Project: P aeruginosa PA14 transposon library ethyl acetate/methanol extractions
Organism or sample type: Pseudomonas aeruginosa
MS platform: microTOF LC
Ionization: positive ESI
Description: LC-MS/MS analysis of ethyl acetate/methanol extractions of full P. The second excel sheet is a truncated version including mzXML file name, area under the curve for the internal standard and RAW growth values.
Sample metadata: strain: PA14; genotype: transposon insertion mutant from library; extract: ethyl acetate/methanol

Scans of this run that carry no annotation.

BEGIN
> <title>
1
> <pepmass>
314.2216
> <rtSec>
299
MZ;abundance
104.0544;2
146.0617;25
147.0670;8
158.0603;12
159.0698;86
160.0761;7
162.0565;20
163.0639;3
171.0695;3
172.0762;49
173.0860;3
174.0574;21
175.0636;100
176.0700;11
177.0627;2
183.0665;4
184.0776;18
185.0862;9
186.0656;16
187.0591;3
188.0729;48
189.0780;7
190.0754;3
197.0807;3
198.0950;19
199.0947;5
200.1003;8
202.0927;12
212.0899;3
226.1219;4
240.1327;3
244.1395;2
296.2058;4
298.2122;4
311.2322;3
312.2334;72
END

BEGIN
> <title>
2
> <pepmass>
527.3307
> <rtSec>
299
MZ;abundance
85.0280;6
172.0729;8
187.0591;5
211.1337;88
212.1434;8
244.1738;8
246.0998;7
260.1784;5
262.1104;9
263.0503;6
263.1227;14
270.1897;9
286.1335;7
289.2037;5
298.2262;6
312.2451;7
327.2543;5
355.1997;5
357.1898;55
358.1938;13
362.6986;9
381.2642;100
382.2662;21
383.1536;6
384.2773;5
397.2672;5
423.2649;7
524.1981;8
END

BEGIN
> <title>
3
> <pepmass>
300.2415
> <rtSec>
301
MZ;abundance
145.0500;1
146.0547;2
158.0598;2
159.0700;52
160.0730;5
168.0807;9
169.0864;2
170.0637;2
172.0767;33
173.0796;9
184.0773;36
185.0825;29
186.0933;12
187.1019;1
198.0930;4
214.1213;1
228.1356;2
242.1593;1
298.2178;100
END

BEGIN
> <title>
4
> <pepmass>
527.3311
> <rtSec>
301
MZ;abundance
169.0509;5
184.0808;8
187.0589;30
204.0979;6
207.0038;9
211.1324;84
212.1459;5
235.1357;6
250.1960;5
253.1587;8
263.1224;7
269.1113;5
270.1894;7
282.1901;5
286.1871;8
300.2436;5
301.2384;5
310.1085;8
314.2301;5
317.1179;7
329.1314;8
357.1915;76
358.1929;17
364.1807;7
371.1714;6
373.2249;5
381.2589;100
382.2635;32
445.3523;6
495.9712;7
525.3003;4
525.4240;7
END

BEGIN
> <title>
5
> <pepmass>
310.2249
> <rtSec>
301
MZ;abundance
104.0543;4
121.0343;5
130.0647;7
133.0499;4
145.0576;5
146.0612;4
158.0566;9
159.0687;100
160.0739;18
166.0563;5
168.0746;8
172.0775;72
173.0829;13
174.0555;10
175.0593;11
176.0702;8
182.1058;6
183.0656;8
184.0723;31
185.0863;18
186.0861;18
188.0750;11
189.0734;5
196.1119;6
197.1288;4
198.0981;8
199.0954;14
210.0903;7
212.0995;7
214.1021;4
225.0995;4
227.0935;11
228.1106;6
238.1261;5
245.0800;4
268.1711;4
END

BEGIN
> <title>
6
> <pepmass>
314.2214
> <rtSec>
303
MZ;abundance
120.0477;4
129.0660;4
132.0812;4
146.0616;23
147.0694;15
158.0615;4
159.0689;97
160.0744;11
162.0590;15
171.0677;6
172.0778;16
173.0854;13
174.0569;31
175.0650;100
176.0696;22
177.0658;10
183.0700;8
184.0794;22
186.0837;5
188.0728;75
189.0798;41
197.0841;5
198.0961;12
199.0991;6
200.0771;8
202.0849;12
210.0966;4
213.1081;8
214.1172;8
216.1061;4
227.0983;6
228.1418;5
254.1582;7
296.3314;5
298.2101;10
312.2254;25
END

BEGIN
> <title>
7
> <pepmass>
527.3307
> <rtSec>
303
MZ;abundance
71.0503;4
169.0512;16
170.0554;3
183.0964;5
187.0555;9
193.1224;4
203.0249;4
211.1311;30
221.0353;5
229.1441;5
250.1659;3
263.1122;4
265.1113;3
271.1285;5
289.1385;3
298.2150;4
299.2175;6
300.2259;4
302.1241;4
305.1228;4
325.1705;4
331.1398;3
340.2014;5
347.2442;4
355.1557;3
357.1914;45
358.1953;10
359.1858;3
368.0346;6
379.2540;8
381.2621;100
382.2713;10
391.1546;4
409.2280;6
424.2749;4
490.0981;5
END

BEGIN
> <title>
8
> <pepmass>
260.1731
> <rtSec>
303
MZ;abundance
130.0672;8
145.0500;12
147.0682;29
158.0566;8
159.0759;9
168.0995;7
172.9518;8
175.0666;100
186.0521;26
188.0716;14
189.0759;12
191.0817;7
199.0576;7
201.0861;9
202.0906;9
229.1248;10
245.2605;8
258.1494;12
END

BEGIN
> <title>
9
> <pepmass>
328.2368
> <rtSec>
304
MZ;abundance
83.0879;3
91.0615;4
144.0309;6
145.0500;7
146.0747;5
158.0566;5
159.0693;39
160.0721;6
163.1147;4
168.0830;4
172.0780;49
173.0791;5
174.0517;11
175.0630;21
176.0706;5
184.0770;13
185.0890;3
186.0914;7
187.1026;9
188.0804;5
198.0955;14
199.0935;4
202.0906;4
208.0598;3
210.0966;4
212.0969;4
214.1249;8
226.1245;7
270.1895;6
284.2428;3
300.1995;3
310.2234;4
311.2208;4
325.2372;6
326.2487;100
328.2339;30
END

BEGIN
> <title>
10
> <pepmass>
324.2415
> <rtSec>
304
MZ;abundance
146.0266;8
147.0296;9
155.0818;7
158.0566;9
159.0714;22
160.0753;20
163.0882;7
170.0985;9
172.0786;100
173.0807;23
178.0347;9
180.0646;6
182.1059;8
183.0678;15
184.0765;19
185.0852;40
186.0904;23
190.0391;6
191.1081;9
196.0832;12
197.0841;7
198.0911;73
199.0975;25
210.0966;7
211.0986;7
212.0690;8
225.1193;20
227.1224;8
254.1537;6
297.2032;7
297.3022;10
END

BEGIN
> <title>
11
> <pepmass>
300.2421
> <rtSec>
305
MZ;abundance
158.0605;2
159.0703;67
160.0736;8
168.0831;6
170.0667;2
172.0779;40
173.0824;7
184.0784;45
185.0845;33
186.0916;13
187.0960;2
198.0930;4
214.1247;2
298.2198;100
END

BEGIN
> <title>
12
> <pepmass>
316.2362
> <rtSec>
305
MZ;abundance
120.0426;4
130.0673;2
132.0447;2
144.0504;2
145.0809;2
146.0611;11
147.0719;2
157.0807;2
158.0625;4
159.0688;60
160.0751;5
162.0536;13
163.1372;2
172.0816;6
173.0777;2
174.0639;8
175.0657;46
176.0675;12
184.0724;2
186.0903;14
188.0707;23
189.0786;12
190.0788;2
198.0957;3
200.0915;2
201.0772;3
202.0883;5
211.0865;2
214.1373;2
244.1389;2
245.1137;2
249.1087;2
254.1817;2
268.2028;3
298.2150;3
314.2158;100
END

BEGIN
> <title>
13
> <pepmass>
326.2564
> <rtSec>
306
MZ;abundance
144.0463;3
145.0501;3
146.0609;4
153.1671;4
158.0601;7
159.0691;42
160.0760;16
161.0841;3
162.0563;4
172.0772;67
173.0815;25
174.0797;5
182.1060;3
183.0760;6
184.0762;22
185.0852;18
186.0908;10
187.0940;3
188.0630;3
196.0744;4
197.0833;7
198.0925;30
199.0980;26
200.1087;6
201.0937;3
210.0941;3
211.1014;3
212.1100;13
214.1197;4
224.1051;4
225.1156;4
226.1259;3
307.1416;3
310.2211;4
311.8961;3
324.2336;100
END

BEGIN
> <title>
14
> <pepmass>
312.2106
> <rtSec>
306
MZ;abundance
120.0478;8
132.0447;9
146.0586;17
147.0730;11
149.0245;6
159.0654;27
167.0435;5
172.0756;15
173.0777;7
174.0562;19
175.0645;100
176.0698;12
182.0544;8
183.0534;7
185.0472;7
186.0562;11
188.0741;34
192.0876;7
198.0877;13
199.0830;5
199.2196;8
200.0721;11
202.0817;11
203.0851;7
212.1249;6
214.0950;6
216.0995;10
218.1453;5
221.0542;6
228.1034;5
245.1067;13
268.1748;5
270.1703;5
284.7229;5
293.1765;9
312.2105;10
END

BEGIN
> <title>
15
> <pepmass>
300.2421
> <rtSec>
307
MZ;abundance
120.0459;3
130.0654;2
158.0920;2
159.0697;100
160.0706;8
172.0769;37
173.0826;16
184.0777;19
185.0854;11
186.0914;12
187.0966;3
198.0925;3
200.1054;2
214.1311;2
228.1403;4
283.1117;2
298.2198;52
END

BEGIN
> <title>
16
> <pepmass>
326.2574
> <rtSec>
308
MZ;abundance
145.0577;3
146.0650;2
155.0977;1
157.0805;1
158.0646;4
159.0700;27
160.0768;10
162.0531;1
168.0829;1
171.0793;2
172.0784;61
173.0846;12
174.0516;4
175.0657;2
183.0719;10
184.0789;26
185.0837;19
186.0904;7
187.0939;2
190.0347;3
198.0921;24
199.0987;9
200.1102;7
210.0903;7
212.1127;2
213.0261;2
215.1244;1
224.1138;2
226.1296;2
228.1437;3
240.1395;2
242.1560;3
272.7203;2
278.2212;2
283.1975;1
324.2342;100
END

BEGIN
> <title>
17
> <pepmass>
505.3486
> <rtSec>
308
MZ;abundance
69.0711;2
72.0422;1
83.0835;2
87.0855;1
93.0683;4
95.0866;2
96.0958;1
97.0663;2
107.0885;2
109.1048;1
111.0892;3
113.0844;2
125.0999;1
135.1161;24
136.1110;1
143.1068;1
153.1282;100
154.1335;10
163.1533;1
171.1394;51
172.1374;2
188.0716;2
189.1504;3
309.1664;1
324.1253;1
335.2583;1
341.2720;1
368.8053;2
416.2391;1
434.2050;1
503.3699;2
END

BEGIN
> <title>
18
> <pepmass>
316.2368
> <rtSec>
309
MZ;abundance
105.0384;4
130.0664;4
130.9994;3
131.0724;3
146.0609;13
147.0675;9
148.0361;4
158.0619;10
159.0706;100
160.0727;14
162.0557;26
163.0639;7
171.0749;4
172.0758;25
173.0777;4
174.0775;3
175.0615;48
176.0729;16
184.0775;5
186.0936;37
187.0979;8
188.0720;25
189.0815;9
197.0842;3
200.0672;3
201.1585;3
202.0816;3
203.0795;3
214.1297;3
215.1296;3
217.1298;4
219.2009;4
227.0930;4
242.1600;3
298.2164;18
314.2127;93
END

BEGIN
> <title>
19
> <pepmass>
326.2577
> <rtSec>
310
MZ;abundance
144.0768;2
146.0603;2
147.0605;2
159.0701;50
160.0752;11
161.0696;2
168.0782;2
170.0593;2
171.8103;2
172.0772;72
173.0833;15
182.0974;8
183.0709;4
184.0760;27
185.0813;10
185.1640;2
186.0942;7
187.0979;3
188.0717;3
195.2452;2
198.0945;26
199.0992;9
200.1068;8
210.0949;5
211.0987;2
212.1083;6
213.1085;3
214.1261;3
224.1075;3
226.1185;2
228.1326;2
242.1599;3
254.1640;3
298.2151;2
320.8862;2
324.2343;100
END

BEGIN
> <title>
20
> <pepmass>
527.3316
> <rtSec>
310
MZ;abundance
169.0504;10
171.0294;3
187.0591;4
189.0081;3
193.1225;3
201.0139;3
203.0159;3
211.1342;81
212.1261;4
219.0122;2
221.0260;2
227.0937;3
228.1034;3
244.1738;3
253.1429;2
258.1731;2
260.1740;4
263.1198;3
271.1753;2
272.1629;2
301.1349;2
305.1291;3
311.1198;3
330.1432;3
357.1912;66
358.1908;11
366.1541;3
381.2622;100
382.2716;10
385.2149;4
397.1909;2
409.1825;4
415.2127;3
416.2524;3
436.3196;3
525.1827;3
END

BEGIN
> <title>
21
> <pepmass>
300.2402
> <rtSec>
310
MZ;abundance
137.8492;7
146.0651;11
158.0647;11
158.2010;5
159.0726;33
160.0905;6
168.0831;16
169.0927;5
170.0638;7
172.0797;21
173.0861;6
175.0634;21
176.1434;7
184.0732;24
185.0834;16
186.0865;16
192.0610;5
198.0966;10
201.1313;5
202.1190;5
207.1324;6
208.0599;5
226.0863;5
228.1419;4
243.0695;6
257.1909;4
268.1714;4
298.0418;6
298.2198;100
298.3451;9
END

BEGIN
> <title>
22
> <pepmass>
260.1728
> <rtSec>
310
MZ;abundance
146.0578;36
147.0699;63
159.0840;10
172.0813;7
175.0669;100
176.0703;27
186.0769;10
187.0504;10
188.0765;21
189.0822;11
200.1743;11
202.0725;13
END

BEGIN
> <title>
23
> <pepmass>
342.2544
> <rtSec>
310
MZ;abundance
130.0690;10
132.0447;15
142.0718;10
158.0647;11
159.0685;100
160.0797;24
172.0803;38
174.0488;13
175.0698;11
176.0727;14
183.0747;11
184.0798;48
185.0840;16
186.0957;14
187.0639;15
188.0737;12
196.0824;14
197.0842;17
198.0876;21
200.1086;29
210.0914;11
211.0957;12
224.1164;10
226.1197;14
230.1158;10
238.1241;19
241.1455;12
241.3039;10
243.1590;11
244.1340;23
256.1391;24
301.0838;10
323.2311;11
324.2378;20
325.2331;12
340.2285;73
END

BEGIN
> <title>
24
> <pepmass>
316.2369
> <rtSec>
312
MZ;abundance
116.0589;4
130.0672;6
131.0723;5
144.0300;4
146.0601;19
147.0712;4
158.0606;14
159.0690;100
160.0748;16
161.0721;4
162.0576;38
163.0580;7
170.0970;4
172.0769;40
173.0828;9
174.0548;23
175.0661;46
176.0694;9
186.0897;47
187.0941;9
188.0709;19
189.0741;6
190.0786;9
198.0876;8
200.1082;12
201.1132;7
203.0939;5
214.1176;10
216.1053;4
243.1589;4
258.1561;6
268.2015;3
296.1984;4
298.2201;14
299.2271;6
314.2152;79
END

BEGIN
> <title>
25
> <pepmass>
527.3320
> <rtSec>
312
MZ;abundance
85.0255;4
137.0944;5
169.0514;4
172.0728;3
173.1447;4
187.0613;6
189.0081;6
201.0047;5
203.0249;3
211.1318;100
212.1330;8
213.1290;4
221.0422;8
227.1081;7
245.1108;8
263.1122;6
272.1628;6
281.1312;4
288.1206;3
291.8326;4
298.1820;3
301.0948;3
306.1257;4
317.1294;3
331.1369;5
337.3858;3
357.1889;87
358.1900;10
359.2021;7
381.2640;72
382.2694;22
409.1566;3
415.2516;3
424.2881;4
433.2362;3
525.3221;3
END

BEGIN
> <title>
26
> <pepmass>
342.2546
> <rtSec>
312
MZ;abundance
144.0462;11
158.0592;28
159.0724;65
160.0770;20
162.0616;28
172.0763;100
173.0776;12
175.0646;34
176.0756;20
180.0817;12
182.1059;11
183.0732;14
184.0764;32
185.0828;13
186.0911;30
187.0879;11
188.0694;22
196.0777;18
198.0938;23
199.1082;16
200.1024;11
202.0877;20
212.1196;12
213.1099;10
214.0880;17
221.9840;14
226.1307;11
228.1418;22
230.1196;25
243.1688;17
244.1353;11
254.1460;16
300.2217;13
324.2407;19
325.2419;13
340.2299;66
END

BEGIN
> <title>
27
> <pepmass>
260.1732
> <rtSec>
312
MZ;abundance
101.0530;13
146.0613;11
147.0682;13
148.0670;12
161.0516;19
174.0552;15
175.0620;100
176.0692;33
186.0545;46
188.0707;22
189.0782;13
190.1402;11
258.1455;22
END

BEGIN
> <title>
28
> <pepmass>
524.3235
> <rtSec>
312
MZ;abundance
71.0503;8
85.0280;18
136.9974;10
153.1251;21
154.1327;8
169.0429;14
171.1388;35
172.1368;13
185.0941;8
187.0591;12
203.0249;11
209.0908;10
211.1317;100
245.0310;8
245.1108;21
254.1537;7
263.0534;10
293.6866;8
297.2363;8
309.1441;11
323.1369;9
329.1780;10
331.1338;8
357.1904;71
358.1890;7
381.2626;91
382.2601;17
391.1672;10
399.2130;9
409.1754;7
415.2492;11
433.2362;8
436.9721;13
440.8044;10
475.2970;11
479.3073;11
END

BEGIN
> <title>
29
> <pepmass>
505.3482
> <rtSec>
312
MZ;abundance
69.0711;1
72.0693;2
85.0339;1
91.0554;1
95.0892;2
97.0639;7
102.0615;1
107.0877;8
109.1026;5
111.1203;11
112.1308;1
129.0878;2
135.1169;21
136.1225;2
153.1296;100
154.1324;11
155.1375;2
163.1534;1
171.1393;58
172.1459;6
175.0875;1
181.1610;2
188.0891;2
189.1483;3
213.1657;1
231.1166;2
245.0709;1
252.1559;2
269.1010;1
277.2334;1
282.0724;2
283.1965;1
369.1972;2
END

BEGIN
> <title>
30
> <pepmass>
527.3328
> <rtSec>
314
MZ;abundance
155.0023;3
169.0426;23
172.1395;6
177.0137;4
187.0569;15
189.0603;5
193.1132;5
209.0905;4
211.1303;95
212.1321;10
221.1057;5
244.1633;4
245.0406;6
248.0530;4
276.7662;8
281.1308;8
286.1760;4
287.1878;6
296.2257;5
302.1459;4
311.2991;6
317.1353;6
323.1388;4
329.1589;4
357.1909;100
358.2016;14
373.2984;4
381.2635;74
382.2642;39
383.2718;4
388.8757;4
397.9399;4
399.2633;5
400.2318;5
409.1817;4
411.1955;4
END

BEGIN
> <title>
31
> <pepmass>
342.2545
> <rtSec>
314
MZ;abundance
69.0710;11
132.0444;9
158.0674;22
159.0696;100
160.0780;8
161.0756;9
162.0542;20
171.0207;8
171.1291;10
172.0813;38
173.0832;22
175.0649;30
183.0702;9
184.0781;23
185.0900;14
187.0927;31
188.0761;11
196.0815;11
198.0914;8
200.1078;24
202.0903;22
210.1045;15
213.1033;13
214.0974;9
223.1056;9
225.1094;11
244.1335;9
258.1341;12
268.1632;9
273.1200;14
284.1740;12
286.1760;8
301.1366;11
324.2265;33
325.2346;10
340.2331;33
END

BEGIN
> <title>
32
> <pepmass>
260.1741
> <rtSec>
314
MZ;abundance
130.0670;14
135.0866;12
146.0572;10
147.0672;21
148.0746;16
149.0845;11
174.9607;9
175.0635;100
176.0652;23
184.0806;12
186.0576;12
188.0694;16
198.0831;16
200.0747;9
233.1458;11
258.1464;13
END

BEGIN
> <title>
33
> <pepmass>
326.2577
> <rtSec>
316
MZ;abundance
145.0501;2
158.0594;2
159.0694;61
160.0755;10
161.0804;2
168.0889;2
172.0776;94
173.0820;20
174.0903;4
175.0658;2
182.0974;2
183.0682;8
184.0773;25
185.0840;23
186.0910;10
187.0970;2
196.0814;3
197.0842;2
198.0938;32
199.1005;7
200.1101;6
201.1154;2
210.0918;4
211.0961;3
212.1061;4
214.1242;8
225.1206;3
226.1254;4
227.1225;2
228.1419;2
238.1284;2
252.1490;2
256.1747;2
324.2342;100
END

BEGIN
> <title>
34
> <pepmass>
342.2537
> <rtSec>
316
MZ;abundance
120.0407;12
135.1120;10
146.0628;26
156.0518;7
159.0681;100
162.0580;22
172.0760;51
173.0848;18
174.0519;18
175.0647;29
176.0672;15
183.0706;15
184.0862;9
185.0805;10
186.0904;35
188.0743;14
196.0922;7
198.0934;19
199.1206;9
200.1046;36
201.0771;8
202.0952;28
212.1087;10
213.1193;9
214.1364;17
227.0745;9
228.1322;8
230.1174;13
235.0675;11
244.1357;19
255.1731;8
266.2543;12
322.2235;8
324.2288;27
325.2411;9
340.2291;16
END

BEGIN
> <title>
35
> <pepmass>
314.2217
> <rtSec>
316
MZ;abundance
91.0615;16
116.9878;15
119.0859;14
146.0589;11
152.0411;18
162.0562;20
167.0627;12
168.0417;14
170.1054;12
171.9977;13
174.0552;24
175.0619;100
184.0688;11
186.0664;14
188.0725;53
198.0966;10
199.1026;10
207.0682;10
209.0951;11
212.0691;15
216.1072;10
225.0811;12
227.0953;28
229.1056;12
238.0968;11
245.1091;73
246.1198;11
259.0956;12
260.0403;13
263.1116;30
270.0953;11
273.2048;17
274.0483;12
275.0728;12
312.2290;67
314.2247;65
END

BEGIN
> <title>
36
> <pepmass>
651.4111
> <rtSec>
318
MZ;abundance
69.0712;8
85.0281;4
107.0832;4
111.0872;7
129.0590;4
135.1184;13
136.1241;6
141.0557;4
153.1274;100
154.1338;8
158.0569;4
163.0722;4
165.0888;6
171.1410;46
172.1441;11
179.0741;4
189.1486;12
239.1112;9
239.2492;4
257.1027;5
294.1132;3
301.1505;4
325.2400;3
649.1954;5
649.4566;9
END

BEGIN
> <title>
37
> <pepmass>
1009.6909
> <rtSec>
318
MZ;abundance
85.0283;2
111.0455;3
111.1171;2
129.0553;2
135.1182;10
136.1250;1
147.0676;3
153.0585;1
153.1300;54
154.1321;6
171.0718;3
171.1402;100
172.1425;9
173.1449;1
189.1512;32
190.1534;3
201.0799;1
221.0764;1
239.0924;6
257.1072;5
258.1044;1
275.1172;4
293.1264;9
294.1308;2
323.2594;1
341.2690;10
342.2769;4
359.2792;13
360.2864;4
END

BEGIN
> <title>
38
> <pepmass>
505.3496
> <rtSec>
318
MZ;abundance
69.0691;2
81.0702;2
83.0842;1
85.0253;1
93.0693;2
95.0844;2
97.0659;3
107.0857;8
109.1005;2
111.1172;6
112.0834;1
115.0773;2
125.1334;1
135.1177;26
136.1217;3
153.1292;100
154.1322;7
171.1404;44
172.1437;5
189.1518;3
247.2012;1
END

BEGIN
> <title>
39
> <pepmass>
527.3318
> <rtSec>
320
MZ;abundance
87.0440;4
97.1008;4
101.0595;3
135.1166;4
153.1277;4
158.9957;3
169.0552;8
177.0074;3
187.0592;5
190.1579;4
196.0745;4
197.0753;4
211.1319;54
212.1384;3
229.1443;4
239.0913;4
253.1388;4
270.1898;4
274.1540;4
287.1408;3
301.1171;3
302.1355;4
311.1199;4
315.1840;3
326.3096;6
329.1603;4
357.1909;100
358.1945;16
363.1359;4
381.2636;79
382.2686;20
409.1752;4
411.2223;3
423.2650;4
433.2536;5
509.3183;3
END

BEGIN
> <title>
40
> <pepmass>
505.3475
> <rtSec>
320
MZ;abundance
89.0595;2
95.0828;3
96.0860;4
97.0632;2
98.0705;2
105.0711;2
107.0877;6
109.1009;2
111.1156;7
125.0929;4
135.1187;32
136.1378;3
142.0642;2
153.1287;100
154.1342;12
163.1454;2
164.1564;2
167.1095;2
169.1259;2
171.1396;62
172.1452;4
181.1526;3
185.0076;2
186.1015;3
243.1193;2
263.1641;3
265.0389;2
306.2487;2
421.2088;2
434.2985;2
435.2421;2
END
